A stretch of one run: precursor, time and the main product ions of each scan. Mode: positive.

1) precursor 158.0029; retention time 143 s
55.9352	6
60.0451	3
78.9976	9
84.0450	2
97.0080	41
106.9922	23
111.9686	3
112.0761	3
112.1122	3
125.0026	100
128.9508	3
146.9613	4
153.9559	2

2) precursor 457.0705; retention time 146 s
121.0648	14
138.0914	4
143.0467	100
160.0731	27
240.0296	26
273.9649	3
377.1133	52
457.0699	50

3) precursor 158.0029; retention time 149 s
53.0394	3
55.9352	9
70.0659	3
70.9424	3
72.9378	3
78.9976	9
84.0450	5
88.9528	3
90.9482	2
97.0080	38
106.9922	24
111.9685	5
112.0761	5
112.1125	5
125.0026	100
128.9507	3
129.9789	3
130.0653	2
146.9612	6

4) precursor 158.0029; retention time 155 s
55.9352	6
70.9425	3
78.9976	11
84.0450	3
97.0081	38
106.9923	25
111.9686	3
112.0759	3
112.1126	3
125.0027	100
128.9506	3
129.9790	2
135.9453	2
146.9615	4

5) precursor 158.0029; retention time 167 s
55.9352	7
70.9424	2
78.9976	11
84.0449	2
97.0080	40
106.9923	24
111.9682	3
112.0760	4
112.1124	3
125.0026	100
128.9509	4
146.9612	4
153.9556	3

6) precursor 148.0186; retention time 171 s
84.0452	56
97.0079	53
120.0445	100
120.0559	58
130.0288	81
134.9247	38

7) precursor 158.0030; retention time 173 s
55.9352	8
70.0658	2
70.9425	3
72.9379	2
78.9977	11
84.0450	3
97.0081	40
106.9923	26
111.9686	5
112.0760	4
112.1123	4
125.0027	100
128.9509	4
129.9790	4
135.9456	3
146.9614	5
153.9561	3

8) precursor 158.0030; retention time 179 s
55.9352	8
70.9426	2
78.9977	10
84.0448	3
97.0081	39
106.9923	24
111.9685	4
112.0760	4
112.1125	3
125.0027	100
128.9507	4
129.9792	3
135.9453	2
146.9615	5
153.9559	3

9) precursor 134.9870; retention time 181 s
55.9352	20
60.9871	3
71.9300	2
72.9378	8
78.9976	13
79.0548	5
89.9405	2
90.9481	6
93.0704	4
97.0080	100
106.9922	5
107.0496	6
107.0855	3
107.9506	3
108.9587	3
125.0026	28
125.9612	6

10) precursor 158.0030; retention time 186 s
55.9352	8
70.0657	2
70.9425	2
78.9977	10
84.0449	4
97.0081	38
106.9923	21
111.9687	4
112.0760	4
112.1124	4
125.0027	100
128.9508	5
129.9789	2
135.9453	2
146.9611	6
153.9557	3

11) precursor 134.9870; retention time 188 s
55.9352	16
60.9872	4
72.9378	7
78.9976	11
79.0549	5
89.9403	2
90.9482	6
93.0702	3
97.0081	100
106.9925	5
107.0494	6
107.0859	3
107.9507	4
108.9584	3
125.0026	27
125.9612	5

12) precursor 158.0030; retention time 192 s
53.0394	2
55.9352	8
70.0658	2
70.9425	2
78.9977	10
84.0450	3
97.0080	40
106.9922	21
111.9687	5
112.0760	5
112.1125	4
125.0026	100
128.9509	3
129.9793	3
130.0655	3
146.9613	5
153.9558	3

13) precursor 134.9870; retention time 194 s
55.9352	15
60.9872	2
71.9298	2
72.9377	7
78.9976	12
79.0549	4
90.9482	4
93.0702	4
97.0080	100
106.9923	5
107.0494	8
107.0860	3
125.0026	29
125.9611	5

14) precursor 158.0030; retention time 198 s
53.0394	2
55.9352	11
70.0658	3
70.9425	3
72.9378	3
78.9976	11
84.0450	5
88.9529	2
95.0497	2
95.0861	2
97.0080	41
106.9923	25
111.9686	5
112.0760	6
112.1122	5
125.0027	100
125.9610	2
128.9509	6
129.9789	3
135.9452	2
146.9615	6
153.9558	5

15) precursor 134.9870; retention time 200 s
55.9352	18
60.9872	3
72.9378	8
78.9976	12
79.0548	4
89.9406	2
90.9482	6
93.0704	3
97.0080	100
106.9923	5
107.0496	6
107.0859	3
107.9508	3
125.0027	27
125.9613	5

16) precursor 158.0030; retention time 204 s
53.0394	3
55.9352	10
70.0659	2
70.9426	3
72.9379	3
78.9976	10
84.0451	5
95.0860	2
97.0081	39
106.9924	21
111.9687	4
112.0763	7
112.1123	5
125.0027	100
128.9509	5
129.9793	3
130.0652	3
135.9458	3
141.0002	2
146.9613	7
153.9558	4

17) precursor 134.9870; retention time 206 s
55.9352	16
60.9872	3
71.9299	3
72.9378	8
78.9977	11
79.0547	4
89.9404	2
90.9483	6
93.0703	3
97.0081	100
106.9924	6
107.0494	5
107.0860	3
107.9510	3
108.9586	2
123.9457	2
125.0027	27
125.9611	7

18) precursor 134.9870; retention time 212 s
55.9352	15
72.9377	7
78.9976	11
79.0549	5
89.9402	2
90.9482	5
93.0706	4
97.0080	100
106.9923	5
107.0495	6
107.0863	3
107.9509	3
125.0026	26
125.9612	5

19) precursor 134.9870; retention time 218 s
55.9352	19
60.9872	3
71.9300	3
72.9379	10
78.9977	13
79.0547	4
89.9403	3
90.9482	7
93.0702	4
97.0081	100
106.9924	6
107.0495	5
107.0858	2
107.9510	4
108.9587	3
125.0026	28
125.9611	7

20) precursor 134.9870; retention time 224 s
55.9352	17
60.9873	2
72.9378	7
78.9976	13
79.0549	4
89.9405	2
90.9482	7
93.0705	3
97.0081	100
106.9923	6
107.0495	6
107.0860	2
107.9508	3
125.0027	26
125.9611	7

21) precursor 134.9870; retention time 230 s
55.9352	17
60.9872	2
71.9300	2
72.9378	8
78.9976	12
79.0550	4
89.9403	2
90.9482	9
93.0704	3
97.0080	100
106.9923	5
107.0494	5
107.0859	3
107.9507	3
108.9587	2
125.0026	28
125.9612	6

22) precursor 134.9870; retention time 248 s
55.9352	18
60.9873	2
71.9300	3
72.9378	8
78.9976	14
79.0549	3
89.9403	3
90.9482	8
93.0702	3
97.0080	100
106.9924	4
107.0494	5
107.0861	3
107.9507	3
108.9586	2
125.0026	26
125.9612	7

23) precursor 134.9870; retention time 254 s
55.9352	19
60.9873	3
71.9300	2
72.9378	9
78.9977	12
79.0549	4
90.9482	8
93.0704	4
97.0081	100
106.9923	5
107.0495	5
107.0858	2
107.9506	3
108.9584	3
125.0026	29
125.9610	7

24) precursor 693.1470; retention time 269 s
56.9657	4
84.9602	3
98.9758	5
110.9756	3
116.9863	3
126.9703	5
128.9859	5
144.9805	9
146.9964	4
152.0704	9
162.9916	12
181.0016	2
208.0279	52
226.0384	72
236.0219	3
244.0491	3
250.0386	12
254.0322	2
262.0384	5
268.0488	5
278.0333	33
290.0320	2
296.0444	9
304.0493	7
306.0287	11
324.0401	4
348.0379	1
366.0573	21
512.0118	2
517.1138	6
527.9852	1
693.1436	100

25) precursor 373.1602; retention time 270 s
96.8629	3
110.0603	8
152.0706	100
328.1033	16
373.1599	81

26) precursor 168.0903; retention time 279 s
103.0543	4
105.0614	3
120.0810	100
121.0844	25
122.0879	72
126.0551	4
133.0555	4
151.0653	2
168.0913	6

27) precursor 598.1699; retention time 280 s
140.0164	98
166.0321	14
182.0268	50
208.0426	28
225.0695	6
254.0472	6
271.0743	100

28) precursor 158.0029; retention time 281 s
55.9352	3
78.9976	11
97.0080	40
106.9922	26
125.0026	100
146.9614	2
148.0185	3

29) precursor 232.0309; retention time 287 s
85.0302	4
110.0620	35
152.0729	100
232.0307	20

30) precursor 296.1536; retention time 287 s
60.0825	10
85.0303	100
107.0510	12
144.1037	3
237.0793	6
296.1533	74

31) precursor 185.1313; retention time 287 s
98.0619	14
100.0776	7
125.1093	23
126.0933	100
143.1200	14
185.1311	25

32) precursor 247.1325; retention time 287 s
69.0717	2
70.0305	30
74.0254	28
86.0983	100
88.0411	7
118.0883	2
132.1039	38
155.1201	7
166.0887	2
183.1158	3
201.1262	70
229.1222	3
247.1322	40

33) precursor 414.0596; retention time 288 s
59.9918	2
71.9918	3
99.0030	3
112.0235	3
112.0413	4
125.0062	35
126.0140	43
127.0219	4
136.0636	21
137.0681	9
140.0184	4
141.0011	7
144.0246	9
156.0133	6
156.0249	13
162.0432	12
163.0478	6
166.0330	9
167.0296	4
182.0279	6
183.0362	7
193.0212	3
197.0521	6
199.9977	6
209.0154	3
210.0235	8
211.9977	3
225.0476	3
227.0087	19
241.0423	13
257.0188	4
281.1031	8
282.1055	17
285.0150	7
324.0633	5
414.0593	100

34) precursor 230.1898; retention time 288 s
97.0094	3
98.0618	7
100.0775	6
106.9939	3
125.0047	7
125.1093	26
126.0933	89
143.1199	12
185.1311	100
207.0472	7

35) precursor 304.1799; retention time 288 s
57.0351	3
60.0824	12
69.0717	12
70.0305	13
73.0667	2
74.0253	6
85.0303	67
86.0983	56
97.0667	7
99.0572	4
100.0414	3
101.0618	3
113.0618	3
115.0773	8
125.0617	26
127.0523	10
128.0365	3
129.0567	47
132.1039	32
141.0205	3
143.0725	17
143.1200	10
144.1045	3
145.0630	12
161.0833	5
172.0744	2
173.0582	13
189.1259	8
199.0996	2
227.0944	9
240.1374	16
245.1051	7
258.1493	3
268.1342	5
286.1435	8
304.1808	100

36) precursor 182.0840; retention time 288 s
55.0308	2
59.0508	4
72.9388	7
80.0514	8
96.0578	3
97.0608	3
103.0773	5
108.0464	100
109.0305	3
112.9687	3
113.9656	10
122.0620	5
123.0462	2
124.0525	46
125.0562	90
131.9762	4
136.0777	3
140.0185	7
140.0727	33
141.9607	3
142.0634	11
143.0673	28
150.0575	3
154.0890	3
159.9714	5
164.0733	4
165.1148	3

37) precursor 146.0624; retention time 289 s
91.0560	9
100.1140	34
117.0592	3
118.0671	100
146.0622	38

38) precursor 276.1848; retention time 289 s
60.0825	11
69.0716	8
85.0303	100
97.0665	3
103.0410	6
115.0772	5
144.1043	3
145.0517	8
196.0376	2
199.1002	3
217.1102	6
276.1845	89

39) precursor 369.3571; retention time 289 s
55.0559	7
57.0715	5
67.0560	10
69.0717	9
71.0875	4
79.0560	5
81.0717	17
83.0875	8
91.0562	4
93.0717	9
95.0874	19
97.1031	4
105.0718	9
107.0873	7
109.1031	17
111.1188	3
119.0875	8
121.1028	5
123.1188	5
133.1030	7
135.1187	12
145.1032	2
147.1190	23
149.1347	6
161.1351	15
163.1503	2
175.1509	6
189.1662	3
201.1665	3
203.1824	2
215.1828	3
229.1983	2
233.2303	3
243.2139	3
259.2462	2
369.3567	100

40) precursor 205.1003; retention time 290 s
118.0670	21
130.0670	2
132.0827	7
142.0668	2
143.0749	3
144.0828	14
146.0621	73
159.0940	9
170.0625	5
188.0733	100
205.1001	2

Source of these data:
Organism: Homo sapiens
Study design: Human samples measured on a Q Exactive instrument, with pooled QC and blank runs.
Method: Q Exactive
Data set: data grenoble-08-06-2020-blabla
